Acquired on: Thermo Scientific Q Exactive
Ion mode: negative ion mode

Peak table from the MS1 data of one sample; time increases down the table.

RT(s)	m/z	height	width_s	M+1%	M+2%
71	413.291	1.9e5	6	-	-
71	372.275	1.5e5	6	-	-
71	431.032	1.4e5	6	-	-
71	467.244	1.3e5	5	-	-
71	319.231	1.2e5	2	-	-
71	226.025	1.2e5	5	-	-
71	249.150	1.1e5	5	-	-
72	321.174	3.3e5	4	-	-
72	299.044	3.1e5	6	-	-
72	343.170	3.1e5	8	38	-
72	205.160	2.3e5	6	-	-
72	405.286	2.2e5	4	-	-
72	432.221	1.7e5	3	-	-
72	282.995	1.4e5	3	-	-
72	229.054	1.2e5	2	-	-
72	325.311	1.1e5	2	-	-
72	436.291	1.1e5	3	-	-
72	242.060	1.5e5	7	-	-
72	410.800	1.1e5	2	-	-
73	223.134	3.5e5	10	-	-
73	611.525	3.4e5	2	-	-
73	495.068	3.2e5	3	-	-
73	315.058	3.1e5	6	-	-
73	301.006	3.0e5	4	-	-
73	377.004	2.6e5	4	-	-
73	358.993	2.1e5	3	-	-
73	339.290	2.1e5	3	-	-
73	345.282	1.9e5	2	-	-
73	496.045	1.6e5	10	-	-
73	411.334	1.4e5	3	-	-
74	315.254	3.3e5	3	-	-
74	360.200	3.0e5	2	-	-
74	253.217	2.9e5	4	-	-
74	305.161	2.8e5	6	-	-
74	241.217	2.7e5	3	-	-
74	354.175	1.8e5	3	-	-
74	447.134	1.7e5	2	-	-
74	412.065	1.7e5	3	-	-
74	486.080	1.7e5	2	-	-
74	363.202	1.6e5	9	-	-
74	421.244	1.1e5	7	-	-
74	321.044	9.5e4	10	-	-
74	153.092	9.2e4	9	-	-
74	301.015	3.4e5	2	-	-
74	313.238	2.5e5	3	-	-
74	328.159	2.3e5	3	-	-
74	272.169	2.3e5	2	-	-
74	311.223	2.1e5	3	-	-
74	480.309	1.9e5	2	-	-
74	158.989	1.9e5	15	-	-
74	295.228	1.5e5	4	-	-
74	236.096	1.2e5	9	-	-
74	389.218	1.1e5	10	-	-
74	321.156	9.7e4	3	-	-
74	241.181	9.6e4	6	-	-
74	170.082	8.6e4	10	-	-
75	317.160	3.4e5	7	-	-
75	269.139	3.2e5	10	-	-
75	333.156	3.2e5	7	-	-
75	280.138	3.0e5	3	-	-
75	239.129	2.7e5	8	-	-
75	195.139	2.7e5	4	-	-
75	309.171	2.7e5	5	-	-
75	221.155	2.7e5	10	-	-
75	138.988	2.7e5	11	-	-
75	236.105	2.5e5	3	-	-
75	331.176	2.5e5	6	-	-
75	315.181	2.4e5	7	-	-
75	127.077	2.1e5	10	-	-
75	229.108	2.1e5	9	-	-
75	253.145	2.0e5	10	-	-
75	347.171	2.0e5	8	-	-
75	303.145	2.0e5	9	-	-
75	229.144	1.8e5	5	-	-
75	285.207	1.8e5	5	-	-
75	286.185	1.8e5	3	-	-
75	247.119	1.8e5	10	-	-
75	361.182	1.8e5	5	-	-
75	241.145	1.7e5	4	-	-
75	227.129	1.7e5	9	-	-
75	257.176	1.7e5	4	-	-
75	375.203	1.6e5	7	-	-
75	211.134	1.5e5	7	-	-
75	405.213	1.4e5	8	-	-
75	373.187	1.4e5	7	-	-
75	243.160	1.3e5	7	-	-
75	287.150	1.3e5	9	-	-
75	261.134	1.3e5	10	-	-
75	283.192	1.2e5	3	-	-
75	180.034	1.2e5	15	-	-
75	344.154	1.2e5	3	-	-
75	285.171	1.1e5	6	-	-
75	121.072	8.5e4	14	-	-
75	93.035	3.3e5	14	-	-
75	201.113	3.2e5	10	-	-
75	213.150	3.1e5	9	-	-
75	236.971	2.8e5	11	-	-
75	275.114	2.4e5	9	-	-
75	315.145	2.4e5	10	-	-
75	246.981	2.0e5	9	-	-
75	257.103	1.9e5	5	-	-
75	241.108	1.6e5	12	-	-
75	114.934	1.5e5	5	-	-
75	351.166	1.4e5	7	-	-
75	285.134	1.3e5	7	-	-
75	167.071	1.3e5	10	-	-
75	219.124	1.2e5	8	-	-
75	329.161	1.1e5	6	-	-
75	393.213	1.1e5	7	-	-
75	83.049	1.1e5	16	-	-
75	207.139	1.0e5	12	-	-
75	174.987	1.0e5	9	-	-
75	187.134	1.0e5	11	-	-
75	227.093	9.9e4	9	-	-
75	407.228	9.6e4	6	-	-
75	240.106	9.4e4	2	-	-
75	271.155	9.0e4	5	-	-
75	204.970	8.9e4	7	-	-
76	173.045	3.5e5	9	-	-
76	289.129	3.5e5	9	-	-
76	275.150	2.9e5	9	-	-
76	257.139	2.7e5	10	-	-
76	349.187	2.3e5	9	-	-
76	263.012	1.7e5	8	-	-
76	381.009	1.5e5	8	-	-
76	391.198	1.5e5	11	-	-
76	215.129	1.5e5	8	-	-
76	163.040	1.1e5	10	-	-
76	169.051	1.1e5	10	-	-
76	161.936	1.1e5	7	-	-
76	142.051	1.0e5	14	-	-
76	175.097	9.3e4	8	-	-
76	172.106	8.4e4	11	-	-
76	335.171	2.4e5	10	-	-
76	283.029	2.2e5	12	-	-
76	158.082	1.7e5	13	-	-
76	157.871	1.7e5	7	-	-
76	412.192	1.7e5	6	-	-
76	110.025	1.6e5	14	-	-
76	231.124	1.6e5	9	-	-
76	287.114	1.4e5	8	-	-
76	484.213	1.2e5	6	-	-
76	345.015	1.1e5	7	-	-
76	83.001	1.1e5	16	-	-
76	127.015	9.3e4	12	-	-
76	205.108	7.6e4	8	-	-
77	171.958	3.1e5	6	-	-
77	456.182	2.9e5	7	-	-
77	149.945	2.6e5	6	-	-
77	189.077	2.4e5	10	-	-
77	476.060	2.4e5	11	-	-
77	191.092	2.4e5	10	-	-
77	220.996	1.7e5	9	-	-
77	202.029	1.7e5	14	-	-
77	164.035	1.7e5	10	-	-
77	406.167	1.4e5	7	-	-
77	256.996	1.2e5	9	-	-
77	314.946	1.1e5	10	-	-
77	125.061	1.1e5	10	-	-
77	157.994	9.8e4	10	-	-
77	108.046	9.0e4	10	-	-
77	199.061	8.4e4	8	-	-
77	185.045	8.0e4	10	-	-
77	338.999	7.0e4	5	-	-
78	157.051	3.3e5	10	-	-
78	202.026	3.1e5	17	-	-
78	219.087	3.0e5	9	-	-
78	103.957	1.7e5	6	-	-
78	115.004	1.6e5	14	-	-
78	153.982	1.5e5	7	-	-
78	128.045	1.4e5	14	-	-
78	159.869	1.2e5	6	-	-
78	387.026	1.1e5	8	-	-
78	130.060	1.1e5	14	-	-
78	153.017	1.0e5	10	-	-
78	173.956	1.0e5	5	-	-
78	118.030	9.7e4	11	-	-
78	152.035	8.4e4	14	-	-
78	128.933	8.2e4	7	-	-
78	140.072	7.3e4	8	-	-
78	319.140	6.7e4	4	-	-
78	173.082	3.3e5	10	-	-
78	187.061	2.6e5	9	-	-
78	157.872	2.6e5	8	-	-
78	183.066	1.4e5	14	-	-
78	131.035	1.3e5	26	-	-
78	143.035	1.3e5	10	-	-
78	224.023	1.3e5	9	-	-
78	235.119	1.1e5	9	-	-
78	146.046	1.1e5	6	-	-
78	153.031	9.2e4	9	-	-
78	127.051	7.6e4	12	-	-
79	203.023	3.5e5	18	-	-
79	99.009	2.5e5	13	-	-
79	116.035	1.9e5	20	-	-
79	130.051	1.7e5	13	-	-
79	139.020	1.3e5	10	-	-
79	149.024	1.3e5	13	-	-
79	126.936	1.2e5	9	-	-
79	110.976	1.1e5	9	-	-
79	180.030	8.6e4	8	-	-
79	172.062	7.1e4	5	-	-
79	84.009	6.0e4	23	-	-
79	238.994	5.8e4	4	-	-
79	178.815	3.6e5	5	-	-
79	169.850	2.7e5	5	-	-
79	176.817	2.7e5	5	-	-
79	104.021	2.6e5	13	-	-
79	147.066	2.6e5	10	-	-
79	112.041	2.5e5	14	-	-
79	127.997	2.3e5	14	-	-
79	246.008	2.2e5	9	-	-
79	94.972	1.9e5	16	-	-
79	167.851	1.9e5	5	-	-
79	72.993	1.4e5	13	-	-
79	92.034	1.3e5	12	-	-
79	232.975	9.3e4	10	-	-
79	100.926	9.2e4	6	-	-
79	77.015	8.6e4	11	-	-
79	171.848	8.3e4	3	-	-
79	88.998	6.2e4	4	-	-
80	114.936	3.4e5	14	-	-
80	148.906	2.9e5	7	-	-
80	144.045	2.6e5	14	-	-
80	133.051	2.2e5	9	-	-
80	90.028	1.3e5	12	-	-
80	239.033	1.0e5	5	-	-
80	83.050	9.5e4	10	-	-
80	141.030	8.3e4	13	-	-
80	180.813	7.7e4	2	-	-
80	96.960	7.6e4	22	-	-
80	108.022	6.7e4	14	-	-
80	153.056	6.0e4	5	-	-
80	155.046	5.4e4	13	-	-
80	454.188	3.1e5	9	-	-
80	283.080	2.1e5	15	-	-
80	314.975	2.0e5	14	-	-
80	235.974	1.4e5	12	-	-
80	172.098	1.4e5	10	-	-
80	135.971	1.3e5	9	-	-
80	328.984	1.2e5	8	-	-
80	82.954	1.2e5	6	-	-
80	142.917	1.2e5	5	-	-
80	161.045	1.2e5	17	-	-
80	192.049	1.2e5	13	-	-
80	168.067	1.1e5	10	-	-
80	159.030	1.1e5	6	-	-
80	140.919	9.0e4	6	-	-
80	178.051	8.6e4	10	-	-
80	817.579	8.0e4	14	-	-
80	76.012	7.7e4	16	-	-
80	215.010	7.6e4	14	-	-
80	130.944	7.5e4	6	-	-
80	280.094	6.9e4	10	-	-
80	321.155	6.4e4	5	-	-
80	365.118	6.2e4	3	-	-
80	216.106	5.5e4	3	-	-
81	202.091	3.4e5	9	-	-
81	100.946	1.9e5	6	-	-
81	116.935	1.7e5	13	-	-
81	144.067	1.4e5	12	-	-
81	333.091	1.3e5	14	-	-
81	173.995	1.3e5	10	-	-
81	166.014	1.1e5	12	-	-
81	172.040	8.9e4	12	-	-
81	135.051	8.8e4	12	-	-
81	275.046	8.0e4	8	-	-
81	187.905	7.3e4	5	-	-
81	189.008	5.1e4	3	-	-
82	117.019	2.4e5	29	-	-
82	115.921	1.6e5	12	-	-
82	156.001	9.2e4	20	-	-
82	205.072	7.8e4	14	-	-
82	353.014	5.4e4	3	-	-
83	119.947	2.6e5	9	-	-
83	138.860	1.6e5	13	-	-
83	278.995	8.7e4	5	-	-
83	121.944	8.4e4	10	-	-
83	168.030	7.3e4	11	-	-
83	127.874	6.5e4	20	-	-
83	149.061	5.8e4	42	-	-
83	514.284	9.0e4	13	-	-
83	191.857	8.8e4	4	-	-
83	182.010	8.3e4	10	-	-
83	156.998	5.9e4	19	-	-
83	277.016	5.6e4	3	-	-
83	102.028	4.5e4	14	-	-
84	171.832	3.3e5	17	-	-
84	427.169	2.5e5	7	24	32
84	189.861	2.5e5	4	-	-
84	199.714	1.8e5	5	-	-
84	183.005	1.6e5	16	-	-
84	868.607	1.1e5	16	47	-
84	864.575	1.0e5	14	-	-
84	268.801	8.2e4	9	-	-
84	177.845	7.2e4	7	-	-
84	409.253	5.9e4	4	-	-
84	105.961	5.7e4	13	-	-
84	173.843	1.5e5	6	-	-
84	158.863	5.9e4	7	-	-
84	96.939	5.4e4	10	-	-
85	136.893	1.9e5	2	-	-
85	175.840	1.6e5	5	-	-
85	219.855	1.4e5	9	-	-
85	187.861	7.7e4	5	-	-
85	266.804	6.0e4	7	-	-
85	97.000	5.6e4	14	-	-
86	156.866	3.1e5	7	-	-
86	203.799	2.8e5	7	-	-
86	136.862	2.7e5	14	-	-
86	151.874	2.5e5	7	-	-
86	209.949	1.8e5	5	-	-
86	221.852	1.4e5	9	-	-
86	217.108	9.7e4	6	-	-
86	177.860	6.9e4	6	-	-
86	210.931	6.9e4	16	-	-
86	866.591	6.7e4	18	-	-
86	210.842	6.2e4	12	-	-
86	140.072	5.7e4	8	-	-
86	208.845	5.2e4	9	-	-
86	177.837	4.7e4	3	-	-
86	449.041	1.5e5	10	-	-
86	150.887	9.9e4	18	-	-
86	180.860	9.0e4	7	-	-
86	179.842	7.2e4	10	-	-
86	86.025	4.8e4	28	-	-
86	97.965	4.6e4	4	-	-
87	192.959	3.5e5	20	-	-
87	225.026	2.9e5	12	-	-
87	138.890	1.3e5	5	-	-
87	168.914	1.1e5	19	-	-
87	173.004	8.1e4	14	-	-
87	170.848	8.0e4	5	-	-
87	178.859	7.7e4	6	-	-
87	87.020	6.1e4	20	-	-
87	162.906	6.1e4	14	-	-
87	87.045	6.1e4	60	-	-
87	138.056	4.7e4	18	-	-
87	83.050	4.3e4	4	-	-
87	168.832	2.2e5	10	-	-
87	543.071	1.6e5	5	-	-
87	173.829	1.5e5	16	-	-
87	541.074	1.5e5	7	-	-
87	159.905	8.1e4	5	-	-
87	170.911	7.9e4	17	-	-
87	174.861	6.7e4	4	-	-
87	162.773	5.9e4	21	-	-
87	276.978	5.6e4	6	-	-
87	125.097	4.6e4	38	-	-
88	447.044	2.5e5	11	23	-
88	171.831	1.8e5	12	-	-
88	194.956	1.2e5	19	-	-
89	176.981	1.2e5	20	-	-
89	152.884	1.1e5	18	-	-
89	248.973	1.0e5	15	-	-
89	214.988	5.0e4	12	-	-
89	128.933	4.6e4	13	-	-
89	128.999	3.3e5	13	-	-
89	130.957	1.3e5	17	-	-
89	252.942	1.1e5	17	-	-
89	227.023	1.0e5	9	-	-
89	152.937	7.8e4	16	-	-
89	223.849	5.1e4	9	-	-
89	153.031	4.2e4	14	-	-
90	130.996	2.3e5	13	-	-
90	816.531	8.9e4	18	-	-
90	132.946	5.8e4	18	-	-
90	178.978	5.6e4	16	-	-
90	196.073	4.2e4	9	-	-
90	97.973	4.7e4	15	-	-
90	83.050	4.3e4	22	-	-
90	97.041	3.7e4	17	-	-
91	136.893	9.6e4	10	-	-
91	132.993	4.1e4	8	-	-
91	194.906	4.0e4	14	-	-
91	197.958	5.1e4	15	-	-
91	136.991	3.6e4	10	-	-
91	154.881	3.5e4	14	-	-
91	123.009	3.4e4	18	-	-
91	141.092	3.3e4	10	-	-
91	818.527	3.3e4	8	-	-
92	148.864	4.7e4	18	-	-
93	198.954	2.2e5	17	-	-
94	100.934	3.3e4	4	-	-
94	169.017	9.2e4	25	-	-
94	82.954	5.0e4	15	-	-
94	129.871	3.3e4	14	-	-
94	164.042	3.1e4	6	-	-
95	151.061	6.4e4	19	-	-
95	139.998	5.8e4	9	-	-
95	792.531	4.0e4	13	-	-
95	88.015	3.2e4	16	-	-
95	242.176	3.7e4	16	-	-
95	154.051	3.0e4	5	-	-
96	128.892	1.9e5	19	14	102
96	146.867	1.5e5	19	-	-
96	144.870	1.4e5	20	-	-
97	221.067	3.3e4	14	-	-
97	140.963	2.5e5	8	-	-
97	197.898	7.5e4	5	-	-
